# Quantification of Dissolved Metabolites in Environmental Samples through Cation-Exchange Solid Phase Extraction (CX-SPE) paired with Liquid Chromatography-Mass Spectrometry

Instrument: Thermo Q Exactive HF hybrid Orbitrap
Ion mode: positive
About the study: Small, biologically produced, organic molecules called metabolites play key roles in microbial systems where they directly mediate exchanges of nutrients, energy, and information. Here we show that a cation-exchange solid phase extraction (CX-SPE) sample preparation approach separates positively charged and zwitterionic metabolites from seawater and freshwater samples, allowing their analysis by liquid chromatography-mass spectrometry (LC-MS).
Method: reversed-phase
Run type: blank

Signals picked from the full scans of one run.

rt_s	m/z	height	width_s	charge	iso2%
106	125.060	5.9e5	3	1	-
106	215.125	5.9e5	6	1	-
107	215.110	7.6e5	5	1	-
108	131.974	9.5e5	188	-	-
110	138.055	1.3e6	3	1	-
110	160.097	6.6e5	4	1	-
112	112.076	9.5e5	4	1	-
115	172.133	3.3e6	3	1	-
116	140.107	1.1e8	7	1	-
116	122.097	9.8e5	7	1	-
116	279.207	8.7e5	5	1	-
116	158.003	1.3e6	372	-	-
121	155.070	7.6e5	3	1	-
121	151.091	1.0e6	1	-	-
122	149.023	2.4e6	5	1	-
123	169.102	2.5e6	2	1	-
123	151.091	2.1e6	3	1	-
123	228.105	1.9e6	5	1	4
123	150.085	8.8e5	3	-	-
123	168.096	7.2e5	3	-	-
124	98.513	1.5e6	231	-	-
125	198.149	3.2e6	5	1	-
126	142.123	2.0e6	10	-	-
126	122.060	8.2e6	4	1	-
127	344.228	4.2e6	4	1	1
127	349.184	1.0e6	5	1	-
127	327.202	9.0e5	4	1	-
127	372.260	8.3e5	4	1	-
131	212.165	4.2e6	5	1	-
131	170.118	1.7e6	4	1	-
131	186.149	8.5e6	12	1	1
133	210.149	1.4e6	4	1	-
134	208.133	1.1e6	5	1	-
141	198.149	2.5e6	10	1	-
142	116.107	1.2e6	4	1	-
143	127.021	1.1e6	4	1	4
145	124.076	2.4e6	7	1	-
147	144.048	6.1e5	6	-	-
149	186.149	3.9e6	4	1	-
150	184.133	3.7e7	4	1	-
153	125.060	1.2e7	5	1	-
157	114.092	1.0e6	6	1	-
157	174.113	1.3e7	5	1	1
157	196.095	9.9e5	4	1	-
158	126.092	1.2e6	5	1	-
159	127.021	2.0e6	5	1	4
159	194.118	6.3e5	9	-	-
165	246.149	6.1e5	4	-	-
166	168.138	1.3e6	12	-	-
166	154.123	2.5e6	26	-	-
166	156.138	8.6e5	39	1	-
169	388.254	1.8e6	5	1	3
170	226.090	6.9e6	6	1	4
170	127.076	9.3e5	5	1	-
172	184.133	2.5e7	5	1	-
173	208.133	9.6e5	5	1	-
174	186.149	2.6e6	5	1	-
175	136.076	6.4e5	4	1	-
176	128.107	9.2e5	7	-	-
178	163.133	2.4e7	4	1	1
178	185.115	6.3e6	4	1	1
178	208.191	6.3e6	4	1	1
178	180.159	3.2e6	4	1	-
178	107.071	2.5e6	4	1	-
183	196.091	6.4e5	4	1	-
184	212.165	6.7e5	10	1	-
184	226.180	6.5e5	6	1	-
188	259.148	1.1e6	57	-	-
190	134.060	6.7e5	4	1	-
191	200.165	3.3e6	23	1	-
191	292.100	1.6e6	4	1	-
194	123.044	4.6e6	5	1	-
196	168.138	1.5e6	15	1	-
199	202.086	1.1e6	4	1	-
201	135.097	9.1e5	4	1	-
202	138.091	1.1e7	10	1	-
204	180.102	9.4e5	5	1	-
205	226.180	1.9e6	7	-	-
206	300.069	1.3e7	4	1	4
206	142.123	1.1e6	6	1	-
213	163.039	6.9e5	5	1	-
214	251.185	1.3e6	8	1	-
214	300.069	1.5e8	3	1	4
214	322.051	5.2e6	3	1	4
214	273.167	1.5e6	7	1	-
214	90.526	1.4e6	245	-	-
214	210.538	1.1e6	3	2	-
214	231.051	9.2e5	3	2	-
214	219.543	1.1e6	3	2	-
219	316.064	1.5e6	3	1	5
219	274.144	8.0e5	4	1	-
219	432.281	9.8e5	4	1	-
220	226.180	2.8e6	6	1	-
224	217.107	2.2e6	4	1	-
224	141.037	1.4e6	5	1	5
224	262.165	7.3e5	4	1	-
226	124.076	1.8e6	4	1	-
226	168.138	1.0e7	14	-	-
227	169.142	1.1e6	13	-	-
227	126.092	8.1e5	10	1	-
